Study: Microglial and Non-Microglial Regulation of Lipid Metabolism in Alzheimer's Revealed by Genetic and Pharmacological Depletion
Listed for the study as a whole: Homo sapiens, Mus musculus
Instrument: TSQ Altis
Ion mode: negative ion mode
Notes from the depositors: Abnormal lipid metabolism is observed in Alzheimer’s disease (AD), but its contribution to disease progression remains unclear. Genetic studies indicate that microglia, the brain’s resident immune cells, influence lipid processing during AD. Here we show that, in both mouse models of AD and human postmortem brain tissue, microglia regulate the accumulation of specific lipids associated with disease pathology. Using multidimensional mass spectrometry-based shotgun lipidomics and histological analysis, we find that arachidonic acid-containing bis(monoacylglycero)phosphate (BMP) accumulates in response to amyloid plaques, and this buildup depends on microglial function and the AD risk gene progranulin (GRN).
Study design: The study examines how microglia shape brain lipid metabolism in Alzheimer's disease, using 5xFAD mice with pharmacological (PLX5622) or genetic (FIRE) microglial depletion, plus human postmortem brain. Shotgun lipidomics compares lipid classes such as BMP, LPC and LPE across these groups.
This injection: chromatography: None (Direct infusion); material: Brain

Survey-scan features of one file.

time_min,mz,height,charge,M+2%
0.47,877.5,7.7e4,-,-
0.47,925.1,7.6e4,-,-
0.47,990.9,7.5e4,-,-
0.47,735.3,7.5e4,-,-
0.47,999.1,7.0e4,-,-
0.47,921.6,6.9e4,-,-
0.47,662.9,6.9e4,-,-
0.47,861.1,6.9e4,-,-
0.47,704.1,5.6e4,-,-
0.48,723.7,1.1e5,-,-
0.48,701.3,1.0e5,-,-
0.48,906.8,9.1e4,-,-
0.48,813.9,8.4e4,-,-
0.48,882.1,8.2e4,-,-
0.48,647.9,7.2e4,-,-
0.48,960.1,6.5e4,-,-
0.48,919.9,6.5e4,-,-
0.48,860.0,5.9e4,-,-
0.48,985.5,5.6e4,-,-
0.48,912.0,5.4e4,-,-
0.48,850.1,4.7e4,-,-
0.49,684.4,1.6e5,-,-
0.49,673.1,9.9e4,1,-
0.49,644.5,8.8e4,-,-
0.49,642.7,8.4e4,-,-
0.49,626.6,8.2e4,-,-
0.49,677.3,7.9e4,-,-
0.49,958.7,7.4e4,-,-
0.49,865.8,7.3e4,-,-
0.49,622.3,6.1e4,-,-
0.51,849.4,1.1e5,-,-
0.51,660.9,1.1e5,-,-
0.51,810.0,1.0e5,-,-
0.51,868.9,9.7e4,-,-
0.51,719.5,9.6e4,-,-
0.51,830.3,9.4e4,-,-
0.51,773.3,8.8e4,-,-
0.51,613.5,6.8e4,-,-
0.51,694.9,6.2e4,-,-
0.51,902.6,6.1e4,-,-
